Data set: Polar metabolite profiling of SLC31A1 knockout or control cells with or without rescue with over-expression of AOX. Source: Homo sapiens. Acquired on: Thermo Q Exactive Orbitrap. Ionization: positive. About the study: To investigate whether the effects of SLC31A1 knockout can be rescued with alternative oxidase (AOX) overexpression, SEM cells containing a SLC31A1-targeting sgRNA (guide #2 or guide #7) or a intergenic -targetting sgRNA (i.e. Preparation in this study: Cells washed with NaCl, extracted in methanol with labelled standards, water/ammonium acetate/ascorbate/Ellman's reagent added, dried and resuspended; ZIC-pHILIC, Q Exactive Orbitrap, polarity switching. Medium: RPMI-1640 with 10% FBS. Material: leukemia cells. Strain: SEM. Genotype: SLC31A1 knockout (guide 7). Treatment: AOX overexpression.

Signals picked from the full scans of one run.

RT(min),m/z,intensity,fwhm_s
1.49,812.539,5.0e5,8
1.51,904.586,3.7e6,9
1.51,790.555,2.6e6,9
1.51,902.389,1.8e6,7
1.51,627.530,1.1e6,9
1.51,902.570,1.0e6,9
1.51,838.550,9.1e5,9
1.51,836.535,8.6e5,9
1.51,918.368,8.5e5,6
1.51,885.361,8.3e5,7
1.51,788.539,7.8e5,9
1.51,840.565,7.0e5,9
1.51,887.558,5.9e5,9
1.51,762.521,5.4e5,9
1.51,880.584,4.1e5,9
1.51,901.339,4.0e5,7
1.53,750.533,1.4e6,10
1.53,84.508,9.9e5,4
1.53,538.520,7.2e5,6
1.53,680.473,7.2e5,9
1.53,654.329,6.7e5,9
1.53,663.451,6.4e5,9
1.53,748.517,6.4e5,7
1.53,674.280,5.5e5,9
1.53,776.547,4.0e5,7
1.56,391.283,4.3e6,10
1.56,752.550,2.4e6,34
1.56,724.523,2.3e6,13
1.56,766.530,2.3e6,12
1.56,474.008,1.3e6,10
1.56,149.023,1.2e6,15
1.56,794.561,7.2e5,15
1.56,860.607,6.9e5,12
1.56,442.036,6.8e5,10
1.56,740.519,5.4e5,10
1.56,830.565,5.4e5,12
1.56,854.561,4.5e5,12
1.58,810.595,1.4e7,18
1.58,808.579,1.3e7,13
1.58,782.562,9.1e6,13
1.58,784.577,8.2e6,15
1.58,834.596,4.6e6,13
1.58,768.545,4.4e6,19
1.58,836.606,4.0e6,15
1.58,806.564,3.8e6,12
1.58,832.581,3.7e6,12
1.58,794.599,3.4e6,16
1.58,796.614,3.1e6,31
1.58,768.582,2.9e6,16
1.58,744.550,2.0e6,28
1.58,792.584,1.7e6,12
1.58,756.545,1.5e6,13
1.58,87.399,1.5e6,7
1.58,780.546,1.4e6,12
1.58,766.566,1.4e6,13
1.58,718.533,1.0e6,15
1.58,399.249,9.0e5,12
1.58,820.616,7.4e5,18
1.58,858.592,7.3e5,13
1.58,856.576,6.7e5,12
1.58,796.577,6.7e5,16
1.58,312.325,6.3e5,10
1.58,89.842,6.1e5,13
1.58,90.066,6.1e5,16
1.58,822.631,5.7e5,18
1.58,798.593,5.7e5,18
1.58,700.566,5.2e5,16
1.58,818.600,5.0e5,15
1.58,86.951,4.5e5,12
1.58,804.548,4.4e5,10
1.58,754.529,4.0e5,13
1.58,87.623,4.0e5,7
1.61,786.594,3.0e7,24
1.61,732.549,2.1e7,16
1.61,758.561,1.5e7,16
1.61,393.285,1.5e7,10
1.61,376.258,7.1e6,10
1.61,730.534,2.8e6,12
1.61,163.075,2.8e6,13
1.61,434.311,2.7e6,12
1.61,772.577,2.0e6,18
1.61,704.519,1.3e6,15
1.61,343.153,1.1e6,10
1.61,84.284,7.6e5,15
1.61,118.065,5.5e5,12
1.61,81.505,4.7e5,13
1.61,105.033,4.1e5,7
1.63,149.060,1.1e7,10
1.63,315.122,3.8e6,10
1.63,706.532,3.7e6,16
1.63,332.148,3.5e6,10
1.63,718.569,2.9e6,22
1.63,311.185,1.8e6,10
1.63,352.159,1.1e6,9
1.63,81.394,1.0e6,16
1.63,716.554,1.0e6,16
1.63,360.180,7.3e5,10
1.63,87.511,7.2e5,22
1.63,692.552,6.3e5,24
1.63,776.575,5.8e5,10
1.66,760.576,4.1e7,28
1.66,746.565,2.8e6,34
1.66,84.508,2.0e6,21
1.66,744.586,1.7e6,31
1.66,772.613,1.0e6,52
1.66,84.620,9.5e5,22
1.66,530.288,7.0e5,10
1.66,800.609,6.4e5,34
1.66,171.138,5.6e5,37
1.66,690.536,4.1e5,13
1.68,788.608,1.3e7,55
1.68,774.592,1.4e6,31
1.68,701.552,1.3e6,13
1.68,184.073,8.9e5,25
1.68,798.627,5.8e5,52
1.68,264.159,4.3e5,9
1.71,703.569,1.0e7,19
1.71,746.602,3.0e6,50
1.71,862.619,8.3e5,21
1.71,675.536,5.9e5,15
1.71,87.623,5.2e5,49
1.71,78.174,5.0e5,16
1.73,309.226,5.5e5,13
1.78,524.371,1.7e6,10
1.78,176.071,1.1e6,33
1.78,336.109,4.5e5,37
1.80,251.185,8.0e5,33
1.83,496.339,6.2e5,13
1.90,442.036,4.3e5,18
2.00,264.078,8.6e5,21
2.00,774.629,7.7e5,55
2.13,335.105,2.5e6,33
2.15,226.180,2.5e6,28
2.15,459.067,2.1e6,16
2.15,160.043,1.9e6,48
2.15,244.190,1.4e6,28
2.18,348.063,5.0e5,19
2.23,212.164,4.5e5,16
2.27,184.060,7.1e5,16
2.27,222.032,5.7e5,13
2.27,445.051,5.0e5,12
2.27,775.633,4.0e5,52
2.30,813.678,5.9e5,57
2.32,239.066,3.7e6,15
2.32,192.159,2.3e6,19
2.32,239.149,1.8e6,19
2.32,238.082,1.2e6,16
2.32,256.175,5.1e5,18
2.37,167.081,4.4e6,4
2.42,114.091,4.8e5,38
2.45,195.123,4.0e6,36
2.45,121.076,1.5e6,36
2.45,431.035,4.9e5,36
2.52,167.081,1.2e7,36
2.52,149.071,1.3e6,42
2.55,138.091,9.0e5,36
2.63,151.096,1.4e6,38
2.63,366.074,1.0e6,39
2.65,144.982,7.2e5,39
2.68,168.123,4.7e5,38
2.70,166.097,2.0e6,6
2.73,417.020,8.9e5,26
2.78,166.097,2.6e6,14
2.78,304.299,4.3e5,35
2.80,102.055,4.9e5,39
2.83,155.081,1.2e6,27
2.83,190.098,4.8e5,50
2.85,256.093,6.3e5,31
2.90,123.055,1.1e6,18
3.00,171.113,7.3e5,94
3.03,166.097,2.3e6,21
3.03,482.904,4.4e5,30
3.03,313.102,4.2e5,19
3.05,246.170,4.5e5,27
3.13,466.906,2.0e6,21
3.13,878.871,1.3e6,16
3.15,873.915,2.0e6,16
3.15,139.087,7.5e5,16
3.18,450.932,4.5e6,19
3.18,137.071,8.9e5,16
3.18,101.071,5.8e5,16
3.20,185.092,3.1e7,19
3.20,289.091,3.6e6,16
3.20,127.039,3.0e6,18
3.20,290.087,4.4e5,15
3.23,201.087,4.9e5,18
3.27,170.081,1.7e6,16
3.27,477.949,1.6e6,53
3.35,113.071,9.3e5,18
3.45,232.154,1.5e6,25
3.50,445.977,2.7e7,75
3.50,186.076,5.7e5,41
3.50,410.939,5.2e5,75
3.52,213.087,6.7e5,77
3.67,172.060,9.1e5,24
3.79,180.087,2.6e6,40
3.82,257.077,1.4e7,70
3.82,343.112,1.5e6,46
3.84,74.060,4.0e5,12
3.87,841.941,5.1e5,50
4.04,143.081,1.7e6,24
4.06,136.062,1.8e6,22
4.09,114.066,4.7e5,7
4.19,114.066,7.8e5,10
4.21,289.055,4.7e6,25
4.21,117.085,4.9e5,10
4.24,148.060,7.1e5,10
4.24,89.997,4.9e5,13
4.29,117.085,4.7e5,12
4.31,114.066,7.3e5,19
4.43,143.081,4.5e5,10
4.46,413.982,4.2e5,34
4.56,89.996,5.4e5,12
4.58,120.066,5.2e5,52
4.61,148.060,1.2e6,52
4.76,166.086,4.9e6,28
4.76,120.081,1.7e6,27
4.76,175.110,5.8e5,28
4.78,176.113,7.4e6,30
4.78,129.105,4.1e6,25
4.80,202.071,1.0e6,25
4.80,88.076,5.1e5,16
4.93,130.159,4.6e5,21
4.98,809.973,1.2e7,64
4.98,413.993,6.8e5,41
4.98,89.997,5.9e5,22
5.00,173.092,1.5e6,34
5.08,414.004,4.8e7,77
5.08,378.967,6.6e5,62
5.10,220.118,2.6e6,87
5.15,353.115,1.0e6,9
5.17,275.076,4.0e5,12
5.20,415.097,1.2e6,13
5.22,133.106,6.2e5,7
5.30,301.048,2.1e6,19
5.32,132.102,1.5e7,19
5.32,139.119,9.7e6,10
5.32,192.087,1.6e6,31
5.32,148.060,1.2e6,24
5.32,138.116,4.3e5,43
5.35,120.066,1.8e6,9
5.42,127.061,4.3e5,19
5.45,120.065,3.5e6,6
5.47,204.123,2.3e6,28
5.50,263.076,2.1e6,32
5.52,245.065,9.1e5,35
5.52,158.117,4.1e5,44
5.72,132.102,1.4e7,16
5.72,139.119,9.0e6,19
5.72,86.096,3.7e6,38
5.72,92.110,1.6e6,44
5.72,231.097,9.4e5,35
5.72,121.069,4.6e5,15
5.74,118.086,2.1e7,22
5.82,102.055,9.2e6,6
5.82,156.072,1.4e6,6
5.84,132.102,1.1e7,10
5.84,139.119,7.8e6,10
5.89,516.037,4.8e5,40
5.94,102.055,1.7e7,10
5.94,185.092,4.9e6,46
5.94,133.032,8.6e5,9
5.94,201.087,6.3e5,62
5.94,138.076,4.9e5,18
6.04,102.055,2.1e7,18
6.04,120.065,1.8e7,44
6.04,188.071,1.8e6,22
6.04,205.097,1.3e6,25
6.04,143.081,1.1e6,37
6.04,84.044,6.4e5,25
6.04,119.082,5.8e5,21
6.04,548.010,4.4e5,34
6.06,150.058,2.9e6,27
6.09,203.103,3.9e6,34
6.09,138.076,4.4e5,25
6.11,156.072,6.9e6,27
6.11,138.049,2.3e6,25
6.13,133.032,1.3e6,21
6.21,119.082,6.0e5,21
6.26,141.066,5.5e5,19
6.28,102.055,1.5e7,21
6.28,159.076,4.7e5,19
6.36,351.009,4.6e5,74
6.56,134.081,1.2e6,22
6.71,102.055,6.1e6,27
6.75,418.960,1.4e6,67
6.75,158.154,8.1e5,21
6.78,814.929,1.4e6,74
6.78,203.139,4.6e5,21
6.80,165.051,4.6e5,39
6.83,273.072,5.9e5,13
6.83,219.098,5.4e5,15
6.88,222.097,1.0e7,18
6.88,257.077,2.5e6,18
6.88,303.081,8.3e5,15
6.88,157.061,6.8e5,13
6.88,130.050,5.6e5,22
6.88,139.050,4.9e5,22
6.88,84.044,4.5e5,27
6.88,194.048,4.0e5,15
6.93,118.086,4.2e6,16
6.93,124.100,3.3e6,12
6.93,77.091,8.7e5,12
6.93,72.081,5.4e5,12
6.95,88.112,6.0e5,16
6.98,275.087,2.5e6,54
6.98,390.119,6.1e5,25
7.00,202.071,1.2e6,42
7.00,322.076,4.8e5,91
7.03,184.060,7.7e5,33
7.03,230.186,4.4e5,22
7.08,75.075,5.2e5,19
7.08,117.068,4.3e5,21
7.10,116.071,1.2e8,19
7.10,122.084,1.2e7,18
7.10,378.138,8.5e6,16
7.10,70.065,3.2e6,19
7.10,157.097,4.9e5,16
7.10,121.081,4.7e5,18
7.15,117.074,6.1e6,15
7.15,116.075,8.5e5,18
7.15,384.152,7.4e5,16
7.15,144.982,5.4e5,156
7.15,321.128,4.9e5,34
7.15,124.087,4.0e5,39
7.17,83.060,1.1e6,339
7.17,145.099,5.4e5,4
7.17,241.154,4.1e5,18
7.22,136.076,1.9e6,6
7.22,115.039,6.9e5,10
7.22,227.055,5.5e5,25
7.25,263.076,3.0e7,30
7.25,245.065,9.3e6,28
7.25,285.058,1.3e6,36
7.25,197.044,4.6e5,27
7.27,182.081,6.6e6,16
7.27,145.100,2.0e6,16
7.27,165.055,1.6e6,16
7.27,123.044,5.3e5,15
7.27,191.105,4.9e5,13
7.27,127.076,4.4e5,16
7.30,192.108,8.6e6,16
7.30,174.085,1.9e6,16
7.30,136.076,1.9e6,16
7.30,221.113,1.4e6,51
7.30,130.068,7.4e5,18
7.30,454.176,6.8e5,15
7.32,256.093,1.3e6,22
7.32,262.092,1.0e6,24
7.32,171.076,9.2e5,16
7.32,444.149,5.6e5,15
7.32,225.072,4.7e5,69
7.35,189.087,1.9e6,15
7.35,170.092,1.1e6,48
7.35,382.133,1.1e6,48
7.42,206.102,1.0e6,16
7.47,234.097,4.6e5,95
7.55,230.027,5.1e5,67
7.57,156.029,4.4e5,43
7.60,162.112,7.5e6,15
7.62,274.103,1.1e6,40
7.65,146.118,2.7e6,15
7.72,375.090,8.7e5,63
7.72,252.108,8.5e5,52
7.82,175.108,1.4e6,13
7.85,203.066,6.0e6,15
7.85,185.056,2.4e6,13
7.85,167.045,1.1e6,13
7.85,137.035,7.9e5,15
7.85,248.076,4.2e5,55
7.87,166.053,4.3e6,7
7.87,276.071,8.0e5,36
7.87,243.047,5.4e5,25
7.90,214.071,1.9e6,16
7.90,247.092,1.4e6,19
7.90,198.089,5.8e5,12
7.90,172.067,5.2e5,12
7.92,215.055,4.9e5,28
7.92,164.055,4.0e5,63
7.95,323.011,1.2e6,16
7.95,306.129,9.6e5,15
7.95,298.093,5.4e5,13
7.95,303.049,5.3e5,12
7.95,472.109,5.0e5,10
7.97,204.087,1.3e6,28
7.97,171.113,6.9e5,257
7.97,319.004,5.1e5,15
7.97,366.114,4.9e5,12
7.97,392.117,4.9e5,34
8.00,247.057,6.6e6,12
8.00,269.039,1.3e6,10
8.00,438.099,1.3e6,10
8.00,711.064,1.1e6,9
8.00,715.059,1.1e6,9
8.00,202.035,9.4e5,13
8.00,709.067,6.2e5,9
8.00,244.081,4.3e5,18
8.02,192.050,5.0e7,24
8.02,232.081,2.3e6,33
8.02,236.076,1.7e6,18
